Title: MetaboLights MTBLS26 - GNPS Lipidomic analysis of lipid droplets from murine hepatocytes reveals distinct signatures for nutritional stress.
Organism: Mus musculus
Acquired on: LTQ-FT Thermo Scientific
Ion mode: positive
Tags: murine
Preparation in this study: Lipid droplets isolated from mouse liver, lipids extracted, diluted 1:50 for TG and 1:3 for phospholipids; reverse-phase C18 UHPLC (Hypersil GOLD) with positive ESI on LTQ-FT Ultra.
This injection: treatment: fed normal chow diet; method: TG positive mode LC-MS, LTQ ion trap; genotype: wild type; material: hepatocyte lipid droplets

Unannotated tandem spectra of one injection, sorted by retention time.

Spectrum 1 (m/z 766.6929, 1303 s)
Very strong: 466.367, 604.479
Strong: 464.297, 465.326, 467.393, 468.375, 605.477
Medium: 463.285, 469.459, 491.377, 492.352, 493.309, 576.417, 603.548, 748.453
Weak: 264.276, 439.394, 494.363, 575.457, 577.521, 749.502

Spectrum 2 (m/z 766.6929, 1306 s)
Very strong: 466.346, 604.437
Strong: 464.348, 465.368, 467.364, 468.350
Medium: 463.324, 491.365, 492.378, 576.443, 603.457, 605.445, 748.345
Weak: 263.244, 439.404, 469.343, 493.425, 494.521, 575.405, 577.466, 748.980, 749.631

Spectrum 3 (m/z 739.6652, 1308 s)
Very strong: 465.357, 577.397
Strong: 439.295, 466.350, 578.404
Medium: 440.284, 722.281
Weak: 721.342

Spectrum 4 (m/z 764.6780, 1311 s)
Very strong: 465.324, 603.441
Strong: 463.318, 467.333, 491.339, 575.384
Medium: 747.441
Weak: 263.097, 493.436

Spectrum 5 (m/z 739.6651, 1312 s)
Very strong: 465.355, 577.466
Strong: 439.277, 466.377, 578.482
Medium: 440.301
Weak: 721.440, 722.436

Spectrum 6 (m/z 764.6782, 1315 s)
Very strong: 465.344, 603.422
Strong: 463.313, 467.313
Medium: 491.315, 575.420, 747.481
Weak: 263.203, 493.361

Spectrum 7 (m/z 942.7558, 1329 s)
Very strong: 599.406
Strong: 647.391, 927.593
Weak: 293.141, 311.171, 319.288, 337.285, 573.438, 597.529, 598.855, 601.539, 623.393, 645.402, 649.484, 909.624

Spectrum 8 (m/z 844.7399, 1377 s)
Very strong: 827.565
Strong: 547.379, 573.392
Medium: 571.412, 599.431, 809.518
Weak: 545.325, 549.372, 575.392, 601.361, 826.918

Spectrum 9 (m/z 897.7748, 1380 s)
Very strong: 880.599
Strong: 600.456
Medium: 599.446, 879.638
Weak: 597.464, 598.461, 601.492, 602.443, 862.624

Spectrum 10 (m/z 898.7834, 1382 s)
Very strong: 881.605
Medium: 599.460, 600.510, 601.499
Weak: 598.491, 602.404, 603.450, 863.586, 880.579

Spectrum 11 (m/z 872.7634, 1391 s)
Very strong: 855.589
Medium: 574.451, 575.434
Weak: 573.438, 576.452, 577.490, 598.481, 599.491, 600.480, 601.470, 837.562, 854.566

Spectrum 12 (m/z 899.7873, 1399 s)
Very strong: 882.590
Medium: 599.478, 600.466, 601.506, 602.478, 603.501
Weak: 351.279, 571.390, 576.524, 577.510, 598.549, 604.503, 625.551, 643.475, 645.477, 671.539, 864.552, 881.693

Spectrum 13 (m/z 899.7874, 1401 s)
Very strong: 882.721
Medium: 600.434, 601.456, 602.517, 643.484
Weak: 571.455, 575.505, 576.433, 577.435, 578.514, 598.512, 599.508, 603.458, 604.495, 645.441, 671.479, 864.477, 864.991, 881.458, 882.039

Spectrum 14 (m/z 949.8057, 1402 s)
Very strong: 932.655
Medium: 603.513, 650.588, 652.508
Weak: 370.226, 600.509, 601.480, 602.443, 604.618, 649.459, 651.497, 914.625, 931.976

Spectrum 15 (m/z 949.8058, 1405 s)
Very strong: 932.571
Medium: 602.438, 651.450, 652.476
Weak: 295.276, 369.091, 599.299, 600.357, 601.506, 603.512, 604.463, 649.505, 650.668, 756.856, 914.636, 933.127

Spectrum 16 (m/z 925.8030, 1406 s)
Very strong: 597.379, 669.393
Strong: 645.388, 908.659
Medium: 351.160, 575.464, 621.475, 671.450, 907.835
Weak: 370.395, 576.553, 577.438, 578.402, 602.547, 603.412, 604.416, 623.596, 625.488, 627.282, 628.409, 643.563, 647.425, 651.740, 652.871, 890.928

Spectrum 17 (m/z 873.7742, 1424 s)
Very strong: 856.583
Medium: 574.458, 575.453, 576.452, 599.471, 600.445, 602.482, 855.644
Weak: 573.434, 601.482, 838.609

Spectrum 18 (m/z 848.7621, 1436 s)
Very strong: 575.405, 831.615
Strong: 550.462, 551.539, 574.399, 576.443, 577.463
Medium: 548.497, 549.549, 573.515, 602.468, 603.530
Weak: 246.241, 263.148, 312.093, 338.096, 379.167, 405.373, 533.770, 547.540, 572.880, 590.733, 601.603, 701.257, 718.934, 813.623

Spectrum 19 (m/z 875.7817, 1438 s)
Very strong: 858.613
Medium: 576.401, 577.415, 601.492, 602.434
Weak: 574.497, 575.337, 578.458, 600.458, 603.472, 604.569, 840.664

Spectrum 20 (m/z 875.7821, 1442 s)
Very strong: 858.584
Medium: 576.479, 577.442, 578.373, 601.487, 602.425
Weak: 575.520, 579.488, 600.341, 603.352, 604.569, 840.779, 857.566

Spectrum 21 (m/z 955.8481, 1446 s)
Very strong: 673.526
Strong: 627.631, 672.449, 675.629
Medium: 352.350, 595.197, 624.642, 626.433, 660.547, 698.548
Weak: 322.364, 601.220, 621.818, 625.317, 650.408, 651.506, 670.674, 699.399, 938.949

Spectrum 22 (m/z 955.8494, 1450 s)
Very strong: 673.365, 938.857
Strong: 630.445, 672.557, 675.392
Medium: 352.206, 474.516, 604.746, 609.016, 623.562, 625.594, 627.573, 647.899, 671.537, 699.237, 938.044
Weak: 305.003, 621.792, 624.383, 626.459, 628.456, 648.650, 649.438, 651.776, 660.223, 698.627, 770.895, 836.981

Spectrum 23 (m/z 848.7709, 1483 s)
Very strong: 575.460
Strong: 549.384, 577.407
Medium: 551.434, 831.575
Weak: 574.926, 603.480

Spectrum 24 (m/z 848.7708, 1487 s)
Very strong: 575.407
Strong: 549.376, 577.433
Medium: 551.417, 831.562
Weak: 603.487

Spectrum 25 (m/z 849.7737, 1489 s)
Very strong: 576.453
Strong: 550.406, 575.448, 578.471
Medium: 549.379, 551.432, 552.414, 577.466, 832.555
Weak: 603.407, 604.435, 831.573

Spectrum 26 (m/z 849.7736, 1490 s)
Very strong: 576.419
Strong: 550.423, 575.400, 578.445
Medium: 549.472, 551.413, 552.418, 577.478, 832.554
Weak: 603.492, 604.511

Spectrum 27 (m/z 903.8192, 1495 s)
Very strong: 603.470
Strong: 602.462, 604.480, 605.523, 885.643, 886.725
Medium: 599.448, 601.458, 606.524, 647.428
Weak: 340.217, 577.409, 621.516, 867.631, 868.621

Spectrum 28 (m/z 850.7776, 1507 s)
Very strong: 577.405
Strong: 576.439
Medium: 550.441, 551.404, 552.474, 553.471, 575.392, 578.448, 579.454, 833.714
Weak: 549.443, 605.440, 833.200

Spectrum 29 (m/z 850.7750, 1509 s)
Very strong: 577.431
Strong: 551.354, 552.598, 576.459
Medium: 550.444, 553.627, 575.425, 578.471, 579.564, 833.571
Weak: 313.303, 314.337, 549.248

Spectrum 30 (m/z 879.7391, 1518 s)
Very strong: 597.410, 623.434
Strong: 599.449
Medium: 575.456, 577.441, 601.405
Weak: 603.410, 625.421

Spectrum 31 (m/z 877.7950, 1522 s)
Very strong: 603.471, 604.473, 860.569
Strong: 576.473, 577.447, 578.411, 579.454, 580.541, 602.472
Medium: 842.700
Weak: 263.227, 314.389, 501.474, 504.297, 547.433, 575.267, 575.864, 585.472, 601.448, 605.538, 606.498

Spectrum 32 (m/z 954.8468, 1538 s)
Very strong: 937.754
Medium: 654.518, 655.616, 936.832
Weak: 578.521, 579.626, 603.421, 604.586, 605.476, 631.571, 632.521, 633.536, 652.464, 653.431, 680.374, 681.574, 919.729

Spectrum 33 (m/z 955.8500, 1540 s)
Very strong: 938.659
Medium: 655.612, 656.551
Weak: 416.411, 548.411, 575.632, 578.363, 604.419, 605.510, 606.374, 627.541, 628.614, 632.718, 633.688, 634.514, 645.775, 653.559, 654.410, 671.823, 673.505, 682.545, 699.484, 920.778, 939.286

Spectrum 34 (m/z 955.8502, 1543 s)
Very strong: 938.651
Strong: 655.596
Medium: 605.448, 633.627, 654.679, 656.646, 682.509
Weak: 339.224, 579.567, 599.602, 603.633, 604.434, 606.499, 607.641, 608.604, 614.643, 627.711, 631.910, 632.536, 634.535, 657.651, 658.585, 671.520, 681.718, 887.856, 937.547

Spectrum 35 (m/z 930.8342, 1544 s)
Very strong: 913.519
Medium: 602.596, 603.507, 607.619, 629.465, 630.341, 631.678, 633.640, 895.531, 914.025
Weak: 269.324, 334.175, 578.676, 580.464, 581.634, 601.595, 605.430, 608.436, 609.622, 627.745, 628.453, 632.728, 647.454, 648.937, 649.512, 657.686, 659.771, 912.412

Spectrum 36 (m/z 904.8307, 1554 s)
Very strong: 604.470, 605.479
Strong: 603.475, 887.664
Medium: 630.572, 631.466
Weak: 576.477, 577.460, 578.383, 579.599, 601.503, 602.386, 606.494, 607.493, 629.499, 869.739, 886.889

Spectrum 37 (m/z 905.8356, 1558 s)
Very strong: 605.508
Strong: 604.445, 606.491, 888.547
Medium: 577.429, 603.495, 631.509, 632.491
Weak: 576.524, 578.407, 579.555, 599.521, 601.522, 602.407, 607.610, 608.615, 621.425, 623.398, 630.544, 649.369, 870.667, 887.639

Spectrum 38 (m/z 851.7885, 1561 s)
Very strong: 578.450
Strong: 552.404, 577.410
Medium: 551.407
Weak: 834.455

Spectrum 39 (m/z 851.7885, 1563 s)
Very strong: 578.425
Strong: 552.446, 577.401
Medium: 551.484
Weak: 834.471

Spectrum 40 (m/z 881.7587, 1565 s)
Very strong: 599.404, 625.419
Medium: 577.423, 603.457
Weak: 597.408, 625.939

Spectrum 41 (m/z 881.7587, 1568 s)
Very strong: 599.405, 625.459
Medium: 577.460, 603.447
Weak: 597.356, 598.863

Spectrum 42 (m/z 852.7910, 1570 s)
Very strong: 578.473, 579.427
Strong: 552.474, 553.523
Medium: 551.489, 577.429, 835.479

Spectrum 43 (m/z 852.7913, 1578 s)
Very strong: 578.501, 579.427
Strong: 552.438, 553.474
Medium: 551.453, 577.405
Weak: 835.537

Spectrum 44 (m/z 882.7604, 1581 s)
Very strong: 599.456, 625.438
Strong: 600.449, 626.452
Medium: 577.496, 578.446, 603.490, 604.483
Weak: 597.486, 598.482

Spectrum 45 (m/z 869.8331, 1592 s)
Very strong: 582.431
Strong: 613.557
Medium: 584.683, 587.401, 591.559, 599.544
Weak: 565.364, 612.502, 615.545, 811.909, 852.686

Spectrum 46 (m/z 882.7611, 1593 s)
Very strong: 599.451, 600.439, 626.428
Strong: 625.453
Medium: 577.442, 578.451, 603.466, 604.441
Weak: 597.468, 598.408, 602.432

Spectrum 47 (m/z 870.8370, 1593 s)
Very strong: 583.483
Strong: 582.502
Medium: 584.499, 585.594
Weak: 614.629, 853.067, 853.794

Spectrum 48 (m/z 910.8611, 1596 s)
Very strong: 628.495
Strong: 626.523, 627.535
Medium: 605.470, 625.526, 653.466, 654.613
Weak: 598.495, 599.328, 604.728, 606.546, 629.681, 630.530, 632.492, 808.599, 825.636, 842.588, 864.411, 882.730

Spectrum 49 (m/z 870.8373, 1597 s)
Very strong: 583.479
Strong: 582.522
Medium: 584.544, 585.542
Weak: 614.518, 853.575

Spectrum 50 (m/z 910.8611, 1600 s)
Very strong: 628.563
Strong: 626.535, 627.510, 654.453
Medium: 600.458, 604.442, 605.485, 625.602, 774.819, 842.723
Weak: 577.500, 579.309, 598.545, 603.143, 606.593, 607.636, 653.455, 663.868, 692.636, 841.497

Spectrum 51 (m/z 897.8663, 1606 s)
Very strong: 614.496, 615.579
Strong: 600.441, 601.581, 627.452, 640.642, 641.533
Medium: 592.422, 593.533, 613.498, 619.495, 625.432, 626.553
Weak: 576.310, 591.364, 594.500, 599.228, 600.951, 604.225, 605.598, 612.443, 618.591, 629.329, 632.859, 829.865, 879.674
